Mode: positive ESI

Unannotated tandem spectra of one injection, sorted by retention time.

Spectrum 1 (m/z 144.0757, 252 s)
* 84.046;2
* 84.959;2
* 97.896;3
* 98.061;100
* 98.090;3
* 99.065;13
* 100.040;2
* 118.940;2
* 126.959;2
* 132.948;2

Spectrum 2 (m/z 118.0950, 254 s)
* 75.466;20
* 85.237;20
* 97.427;50
* 97.491;43
* 105.036;100

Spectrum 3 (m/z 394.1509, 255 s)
* 96.042;43
* 99.008;42
* 130.052;67
* 130.066;100
* 132.941;57
* 143.073;48
* 143.974;43
* 144.043;46
* 146.058;55
* 166.978;48
* 175.039;75
* 187.995;45
* 191.079;74
* 203.053;43
* 216.093;45
* 220.079;46
* 248.058;74
* 249.067;49
* 265.088;87
* 281.988;45
* 295.930;45
* 377.214;45

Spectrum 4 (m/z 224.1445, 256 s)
* 79.056;8
* 84.044;4
* 91.055;44
* 92.058;7
* 92.127;4
* 93.071;59
* 93.088;8
* 96.057;5
* 102.047;4
* 103.055;4
* 103.076;5
* 107.049;4
* 119.048;9
* 121.065;49
* 121.075;21
* 132.021;4
* 137.062;4
* 163.039;6
* 165.056;100
* 166.059;8
* 180.073;5
* 209.145;9

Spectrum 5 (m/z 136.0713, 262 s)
* 91.050;37
* 92.882;11
* 94.041;65
* 96.994;44
* 105.030;49
* 106.989;40
* 107.060;30
* 109.051;61
* 114.040;54
* 119.038;100
* 120.038;44

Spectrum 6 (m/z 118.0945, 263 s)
* 92.028;83
* 96.009;100
* 102.058;74

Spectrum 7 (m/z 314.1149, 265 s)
* 97.029;36
* 98.033;5
* 136.062;100
* 137.044;5
* 137.064;6
* 148.062;4
* 164.058;11
* 178.071;9
* 179.036;4
* 231.929;2
* 232.088;2
* 278.072;4
* 296.081;8

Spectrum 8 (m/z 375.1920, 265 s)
* 129.105;12
* 130.064;8
* 131.056;8
* 156.083;44
* 156.099;10
* 158.097;10
* 158.133;8
* 167.077;13
* 168.067;19
* 181.093;9
* 182.108;9
* 183.090;100
* 184.098;34
* 185.107;53
* 186.108;16
* 200.120;14
* 220.990;14
* 230.104;34
* 246.129;40
* 259.098;8
* 271.101;11
* 333.180;9

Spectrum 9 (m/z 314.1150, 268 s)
* 97.029;28
* 98.033;2
* 119.036;5
* 136.062;100
* 137.050;6
* 137.067;5
* 164.058;7
* 178.078;5
* 179.043;4
* 184.059;2
* 248.074;4
* 250.091;3
* 278.071;5
* 296.081;8

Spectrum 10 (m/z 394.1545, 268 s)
* 120.044;78
* 121.076;41
* 130.051;38
* 130.065;42
* 147.074;48
* 156.060;41
* 175.041;66
* 202.050;100
* 202.060;42
* 203.053;64
* 203.076;81
* 203.080;83
* 204.081;50
* 219.079;42
* 229.062;42
* 247.075;53
* 248.053;60
* 265.073;48
* 265.085;73
* 331.107;48
* 331.111;42
* 376.117;44

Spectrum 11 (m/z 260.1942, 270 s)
* 90.949;33
* 113.964;28
* 114.053;20
* 129.101;29
* 130.049;45
* 135.947;24
* 136.955;23
* 141.959;29
* 153.952;45
* 153.963;34
* 158.972;30
* 159.966;66
* 162.974;22
* 176.986;100
* 177.981;30
* 178.997;49
* 191.002;31
* 194.997;46
* 201.007;32
* 201.106;54
* 203.001;39
* 220.015;25

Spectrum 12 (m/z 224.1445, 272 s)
* 77.039;11
* 91.055;65
* 92.058;20
* 93.069;59
* 94.041;8
* 95.049;11
* 103.054;31
* 119.047;23
* 120.058;6
* 121.065;67
* 123.040;7
* 139.077;7
* 141.015;6
* 148.112;7
* 149.023;15
* 164.041;11
* 165.054;100
* 166.056;14
* 166.067;20
* 180.982;7
* 182.972;7
* 215.079;7

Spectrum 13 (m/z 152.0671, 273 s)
* 90.046;59
* 94.054;100
* 96.940;29
* 103.128;50
* 107.966;71
* 112.049;79
* 125.047;88
* 128.047;77
* 128.055;88
* 135.030;91
* 135.171;26
* 136.969;82
* 143.057;79
* 150.033;85

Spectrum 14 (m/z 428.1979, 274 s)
* 92.047;15
* 134.063;19
* 136.040;16
* 136.062;27
* 137.067;18
* 147.092;14
* 152.057;22
* 159.095;17
* 175.087;42
* 203.087;16
* 208.070;16
* 236.969;15
* 247.068;16
* 247.081;15
* 266.107;26
* 344.123;82
* 344.185;14
* 356.125;21
* 375.123;17
* 392.143;79
* 393.144;19
* 410.158;100

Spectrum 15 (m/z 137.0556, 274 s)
* 82.038;14
* 94.035;14
* 105.038;20
* 106.989;15
* 110.035;100
* 110.142;6
* 113.958;5
* 119.035;66
* 120.045;28
* 127.037;16

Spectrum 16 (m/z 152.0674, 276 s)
* 78.985;6
* 81.069;12
* 92.055;6
* 93.040;7
* 109.051;7
* 110.036;100
* 110.057;11
* 110.097;3
* 126.052;9
* 128.044;39
* 129.050;11
* 134.046;16
* 135.030;100
* 137.861;4
* 150.091;9

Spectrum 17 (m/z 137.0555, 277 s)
* 72.938;20
* 91.054;21
* 94.042;27
* 107.035;32
* 108.993;15
* 110.036;100
* 114.043;27
* 119.037;37
* 120.043;19
* 133.072;29

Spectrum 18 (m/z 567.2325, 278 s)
* 118.084;15
* 135.023;8
* 152.056;100
* 153.059;14
* 177.074;10
* 223.070;8
* 230.991;8
* 232.027;9
* 234.982;9
* 262.093;8
* 267.040;8
* 268.137;8
* 284.095;37
* 284.104;37
* 285.097;8
* 302.100;9
* 375.154;8
* 393.829;8
* 449.098;9
* 478.824;8
* 529.694;10
* 540.170;11

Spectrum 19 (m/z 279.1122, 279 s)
* 118.943;16
* 135.945;14
* 136.954;17
* 148.991;17
* 149.007;13
* 149.022;100
* 153.961;27
* 158.974;20
* 176.987;84
* 177.008;13
* 177.025;14
* 179.000;19
* 179.016;18
* 181.046;8
* 194.995;20
* 195.012;8
* 198.035;9
* 201.042;12
* 203.000;23
* 219.061;19
* 236.036;31
* 252.074;12

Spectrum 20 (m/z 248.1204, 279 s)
* 84.046;20
* 94.079;18
* 100.076;17
* 110.046;30
* 129.068;100
* 147.076;24
* 147.104;19
* 153.079;21
* 156.067;18
* 159.990;24
* 165.115;22
* 167.071;21
* 185.074;29
* 185.103;20
* 185.975;18
* 186.071;20
* 188.104;21
* 201.083;21
* 215.088;19
* 222.045;19
* 230.975;17
* 231.096;24

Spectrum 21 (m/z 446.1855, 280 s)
* 98.985;5
* 110.070;6
* 138.053;5
* 140.106;5
* 143.046;6
* 148.080;6
* 152.057;100
* 152.078;11
* 153.041;16
* 166.069;6
* 170.096;5
* 185.109;12
* 201.064;5
* 236.039;7
* 248.103;8
* 259.148;9
* 260.097;11
* 296.064;5
* 303.163;5
* 389.146;36
* 403.191;10
* 403.205;16

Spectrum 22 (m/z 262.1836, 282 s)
* 85.028;100
* 85.038;33
* 111.007;16
* 113.952;17
* 130.052;22
* 130.067;16
* 135.948;37
* 145.046;53
* 145.064;22
* 148.979;22
* 148.988;29
* 153.955;47
* 159.093;25
* 159.969;30
* 160.062;16
* 170.052;18
* 174.988;27
* 176.971;21
* 176.982;41
* 185.070;24
* 185.079;24
* 204.123;26

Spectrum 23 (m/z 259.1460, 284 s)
* 84.041;68
* 94.067;35
* 98.055;22
* 108.956;26
* 121.011;23
* 130.053;40
* 136.954;76
* 149.007;22
* 153.958;34
* 161.128;30
* 162.976;21
* 163.974;30
* 176.985;100
* 177.994;32
* 179.000;30
* 190.089;25
* 194.991;27
* 196.100;63
* 200.077;22
* 203.996;31
* 232.011;21
* 252.084;28

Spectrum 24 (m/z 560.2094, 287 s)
* 84.043;11
* 124.040;12
* 128.017;11
* 130.048;11
* 156.012;97
* 157.012;7
* 164.016;17
* 182.028;35
* 210.023;9
* 223.049;9
* 248.040;12
* 269.061;27
* 302.080;17
* 356.092;8
* 429.105;8
* 430.109;12
* 431.128;100
* 432.127;20
* 485.138;11
* 542.154;37
* 542.183;12
* 560.217;10

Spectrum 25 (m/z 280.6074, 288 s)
* 84.045;100
* 85.044;11
* 124.040;19
* 128.017;37
* 130.052;36
* 136.021;26
* 148.992;12
* 149.025;34
* 153.957;12
* 156.011;90
* 156.034;15
* 157.017;13
* 158.024;11
* 164.017;14
* 177.984;11
* 181.042;17
* 182.029;27
* 199.058;10
* 219.062;12
* 222.020;12
* 248.041;10
* 279.096;65

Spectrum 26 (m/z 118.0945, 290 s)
* 82.074;8
* 91.056;68
* 93.022;28
* 93.062;27
* 95.048;35
* 96.973;27
* 99.948;35
* 103.052;100
* 103.061;33
* 105.039;28

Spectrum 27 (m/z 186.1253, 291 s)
* 80.051;16
* 84.953;17
* 86.057;21
* 86.082;18
* 98.079;21
* 100.071;15
* 106.943;12
* 108.957;15
* 110.089;14
* 116.965;16
* 117.061;11
* 117.981;32
* 124.074;59
* 130.087;15
* 132.961;14
* 134.112;5
* 135.971;13
* 140.107;100
* 141.115;13
* 143.005;5
* 170.084;18
* 174.130;6

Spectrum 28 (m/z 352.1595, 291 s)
* 113.017;10
* 118.086;10
* 120.081;15
* 166.086;7
* 170.081;9
* 189.049;7
* 220.069;11
* 231.064;18
* 232.107;9
* 233.068;6
* 242.076;8
* 249.071;48
* 250.117;14
* 250.153;8
* 251.125;7
* 260.084;13
* 274.099;15
* 275.104;7
* 290.132;47
* 308.144;100
* 308.193;6
* 309.144;34

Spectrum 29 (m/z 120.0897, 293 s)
* 91.054;21
* 92.056;3
* 93.071;6
* 94.076;2
* 95.050;3
* 102.047;5
* 103.054;100
* 103.075;5
* 104.058;15
* 118.065;5
* 118.080;2
* 118.083;3
* 118.086;2

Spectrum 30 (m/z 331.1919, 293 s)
* 93.074;3
* 103.054;17
* 107.052;3
* 120.081;100
* 121.084;8
* 131.049;4
* 149.061;3
* 166.087;77
* 166.114;4
* 167.090;7
* 186.114;2

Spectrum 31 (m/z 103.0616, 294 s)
* 81.033;100
* 86.015;97
* 91.021;86
* 95.057;66

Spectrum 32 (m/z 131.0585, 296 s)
* 81.051;5
* 86.100;4
* 102.046;18
* 102.995;3
* 103.054;100
* 103.070;16
* 104.053;9
* 105.069;6
* 113.965;4

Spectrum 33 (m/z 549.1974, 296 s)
* 120.080;26
* 130.050;16
* 156.982;10
* 166.090;17
* 176.017;12
* 183.982;27
* 238.013;34
* 294.081;21
* 326.286;11
* 337.070;16
* 339.077;16
* 340.085;86
* 340.100;25
* 341.078;12
* 372.086;12
* 385.086;100
* 385.115;20
* 385.156;11
* 386.093;45
* 395.130;10
* 464.162;10
* 489.010;10

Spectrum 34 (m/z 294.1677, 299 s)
* 84.046;17
* 85.032;7
* 103.056;9
* 111.053;6
* 120.055;6
* 120.081;100
* 120.095;19
* 121.083;9
* 121.120;7
* 130.048;25
* 131.055;9
* 147.079;35
* 148.078;10
* 149.083;11
* 165.104;9
* 175.992;7
* 183.095;6
* 185.116;8
* 200.073;7
* 205.010;7
* 221.118;10
* 285.961;7

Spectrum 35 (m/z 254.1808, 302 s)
* 91.053;5
* 98.066;4
* 117.053;4
* 119.084;9
* 120.092;4
* 135.048;4
* 139.057;4
* 157.109;5
* 165.074;4
* 166.839;4
* 167.114;4
* 168.095;4
* 178.096;5
* 193.084;11
* 193.119;7
* 194.131;7
* 195.114;100
* 195.143;4
* 196.122;7
* 197.126;5
* 203.083;5
* 207.135;5

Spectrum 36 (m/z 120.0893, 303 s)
* 91.057;21
* 92.059;9
* 103.057;16
* 114.965;13
* 118.057;11
* 118.065;9
* 118.086;100
* 118.095;53

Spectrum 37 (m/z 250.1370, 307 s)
* 84.044;26
* 103.041;25
* 104.048;45
* 107.051;44
* 107.063;25
* 114.097;24
* 120.041;25
* 121.074;40
* 121.102;25
* 159.096;44
* 174.917;26
* 176.083;22
* 179.974;49
* 184.945;22
* 193.087;100
* 196.006;24
* 202.103;25
* 203.101;25
* 205.005;23
* 206.151;28
* 232.114;24
* 233.094;23

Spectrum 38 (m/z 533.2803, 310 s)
* 211.086;65
* 211.100;21
* 212.091;15
* 212.105;21
* 224.094;11
* 227.108;14
* 239.136;10
* 240.114;25
* 241.095;18
* 241.113;11
* 242.103;11
* 258.123;22
* 295.135;12
* 368.175;31
* 369.155;29
* 369.168;20
* 386.176;16
* 386.189;20
* 497.218;20
* 515.226;100
* 516.230;20
* 517.250;16

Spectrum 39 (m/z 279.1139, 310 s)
* 90.948;9
* 118.946;13
* 121.035;13
* 136.951;14
* 136.954;19
* 149.023;100
* 153.954;39
* 154.079;14
* 154.962;13
* 174.060;9
* 176.987;87
* 177.009;12
* 177.990;14
* 183.039;10
* 194.994;19
* 196.002;10
* 197.015;10
* 201.046;9
* 203.025;13
* 205.018;17
* 219.058;42
* 223.033;8

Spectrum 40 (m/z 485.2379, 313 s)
* 92.051;7
* 109.078;12
* 173.082;6
* 175.084;20
* 212.073;18
* 220.097;11
* 220.107;7
* 230.083;65
* 230.116;8
* 231.089;16
* 236.093;4
* 238.120;100
* 238.140;7
* 239.124;13
* 248.092;100
* 248.115;5
* 249.098;10
* 261.094;5
* 273.101;4
* 321.119;4
* 353.087;4
* 408.159;5

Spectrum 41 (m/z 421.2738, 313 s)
* 84.082;73
* 97.026;42
* 124.077;60
* 141.098;60
* 147.079;69
* 152.068;73
* 177.072;69
* 213.140;42
* 218.164;43
* 228.169;75
* 231.096;44
* 239.990;44
* 302.972;74
* 310.699;63
* 339.203;44
* 339.240;67
* 348.215;64
* 367.255;48
* 383.720;43
* 388.229;47
* 403.219;100
* 419.212;58

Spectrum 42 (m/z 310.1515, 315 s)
* 95.047;28
* 103.056;27
* 106.068;25
* 111.042;31
* 115.956;29
* 132.078;48
* 134.066;31
* 135.968;25
* 162.053;100
* 163.064;26
* 164.039;25
* 176.107;27
* 178.085;47
* 186.936;31
* 208.103;25
* 209.153;29
* 216.920;26
* 237.113;32
* 246.116;39
* 268.132;26
* 292.122;40
* 292.142;26

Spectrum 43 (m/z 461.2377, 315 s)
* 106.067;22
* 153.048;13
* 170.098;24
* 187.123;46
* 192.051;15
* 213.136;64
* 213.156;39
* 214.143;19
* 227.157;20
* 227.166;16
* 244.118;29
* 252.070;25
* 253.081;13
* 287.150;18
* 312.182;12
* 317.151;19
* 331.058;17
* 333.126;15
* 377.687;14
* 399.204;12
* 417.212;100
* 417.247;17

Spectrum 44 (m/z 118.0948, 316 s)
* 71.761;29
* 95.416;21
* 95.592;82
* 105.038;100
* 111.985;92

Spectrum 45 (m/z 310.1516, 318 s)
* 84.051;16
* 85.045;9
* 94.066;19
* 105.071;14
* 116.049;31
* 117.058;38
* 130.048;14
* 130.067;8
* 144.082;12
* 146.056;12
* 147.066;14
* 161.073;13
* 162.056;100
* 162.076;16
* 163.062;32
* 163.083;9
* 179.081;12
* 209.969;11
* 244.105;10
* 262.072;16
* 264.152;12
* 292.121;29

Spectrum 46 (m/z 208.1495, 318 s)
* 79.053;9
* 90.910;11
* 105.067;20
* 106.870;12
* 107.048;28
* 125.968;9
* 133.967;13
* 147.022;14
* 147.050;10
* 149.063;100
* 149.077;14
* 163.086;18
* 165.031;12
* 165.206;8
* 178.077;21
* 178.135;16
* 179.014;9
* 179.170;10
* 190.898;5
* 201.924;11

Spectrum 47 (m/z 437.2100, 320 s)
* 96.042;14
* 98.059;21
* 121.079;14
* 126.052;8
* 138.055;100
* 138.071;18
* 139.061;24
* 144.060;7
* 162.065;8
* 168.064;61
* 169.067;9
* 174.080;7
* 180.118;8
* 186.077;31
* 187.083;7
* 198.088;10
* 204.089;71
* 206.081;9
* 216.090;18
* 294.113;9
* 351.142;8
* 419.158;26

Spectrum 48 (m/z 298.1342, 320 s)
* 97.032;2
* 97.053;2
* 109.053;4
* 128.046;4
* 133.075;2
* 134.045;2
* 135.031;18
* 148.067;2
* 152.057;100
* 152.081;3
* 153.041;15
* 153.055;8
* 153.066;2
* 166.039;2
* 166.072;3
* 175.081;2
* 193.017;2
* 222.022;3
* 262.264;2
* 292.878;2

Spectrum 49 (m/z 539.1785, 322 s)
* 128.032;22
* 144.031;19
* 180.065;43
* 197.095;32
* 241.079;22
* 242.068;37
* 243.072;20
* 244.078;19
* 259.094;29
* 307.115;29
* 307.129;24
* 323.084;32
* 323.092;32
* 387.102;20
* 415.098;54
* 433.113;92
* 447.134;21
* 457.108;36
* 475.119;79
* 479.122;27
* 493.130;100
* 521.128;55

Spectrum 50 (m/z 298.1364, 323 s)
* 90.956;10
* 107.052;9
* 130.066;10
* 131.073;9
* 134.054;11
* 136.101;10
* 137.069;9
* 142.033;13
* 152.056;100
* 153.064;9
* 154.080;10
* 156.061;11
* 166.075;17
* 173.071;17
* 178.079;10
* 188.919;15
* 222.120;11
* 224.119;9
* 232.083;9
* 235.109;10
* 244.946;10
* 256.113;10

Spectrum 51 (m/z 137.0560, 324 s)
* 79.099;8
* 91.053;41
* 92.062;36
* 93.089;42
* 94.045;41
* 102.955;36
* 110.034;100
* 110.059;38
* 113.115;16
* 118.064;29
* 119.034;40
* 124.889;10
* 125.001;40
* 135.041;34

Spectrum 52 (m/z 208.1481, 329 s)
* 77.039;8
* 79.012;10
* 80.047;7
* 103.056;7
* 105.067;10
* 105.083;10
* 107.060;9
* 108.049;7
* 108.070;9
* 136.110;9
* 137.039;9
* 149.006;9
* 149.020;16
* 149.060;100
* 149.941;10
* 152.059;10
* 154.067;8
* 165.009;14
* 165.035;10
* 172.100;9
* 181.965;9
* 191.065;8

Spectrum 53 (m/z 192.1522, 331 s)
* 77.038;3
* 79.054;3
* 89.039;11
* 90.046;10
* 97.007;6
* 103.054;16
* 103.065;3
* 105.069;79
* 106.073;8
* 107.047;14
* 121.083;3
* 121.967;4
* 122.035;5
* 123.996;3
* 133.065;100
* 133.861;2
* 134.073;3
* 135.045;36
* 137.046;2
* 153.101;3
* 176.073;2
* 186.957;3

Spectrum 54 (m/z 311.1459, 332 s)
* 84.045;47
* 91.053;27
* 95.049;26
* 119.079;14
* 131.075;17
* 135.044;16
* 136.078;59
* 152.105;14
* 157.013;12
* 163.971;14
* 165.055;73
* 182.084;100
* 183.099;14
* 192.142;12
* 218.892;13
* 221.140;14
* 244.129;14
* 249.089;13
* 250.121;15
* 254.078;15
* 255.148;14
* 262.081;17

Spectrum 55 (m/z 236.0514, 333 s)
* 91.059;22
* 97.007;37
* 100.970;35
* 118.109;24
* 125.002;100
* 131.087;21
* 132.992;28
* 135.082;23
* 137.069;21
* 147.087;22
* 154.073;22
* 159.060;22
* 175.020;40
* 175.069;21
* 176.981;33
* 176.991;39
* 177.057;43
* 177.082;24
* 181.002;23
* 193.986;23
* 194.994;52
* 234.152;22

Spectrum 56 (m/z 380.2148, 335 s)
* 88.021;23
* 134.029;38
* 154.088;10
* 162.024;9
* 169.078;11
* 176.110;8
* 201.996;8
* 211.111;8
* 215.070;8
* 233.094;17
* 233.108;8
* 235.983;9
* 250.123;100
* 250.148;18
* 251.128;26
* 252.137;12
* 311.050;8
* 314.070;8
* 317.839;8
* 326.887;9
* 340.976;8
* 362.176;25

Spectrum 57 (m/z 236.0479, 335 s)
* 90.953;23
* 91.053;31
* 99.055;26
* 103.053;30
* 106.067;43
* 113.071;24
* 125.003;100
* 128.935;27
* 129.057;25
* 130.064;45
* 136.955;24
* 148.991;43
* 154.965;24
* 158.974;26
* 165.098;25
* 176.105;25
* 176.984;44
* 177.051;26
* 193.035;48
* 194.996;35
* 217.147;26
* 233.087;26

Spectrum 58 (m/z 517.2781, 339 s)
* 121.076;29
* 122.078;3
* 186.104;2
* 187.087;4
* 232.108;26
* 233.093;5
* 233.116;3
* 250.119;100
* 250.144;8
* 251.123;11

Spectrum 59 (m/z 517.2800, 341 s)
* 84.047;2
* 121.076;35
* 122.081;2
* 130.052;2
* 186.102;4
* 187.087;8
* 232.109;25
* 233.092;6
* 233.112;3
* 250.119;100
* 250.141;10
* 251.122;13
* 499.228;2

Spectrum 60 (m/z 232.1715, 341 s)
* 84.081;2
* 85.029;100
* 86.033;8
* 144.102;7
* 173.081;28
* 174.083;3
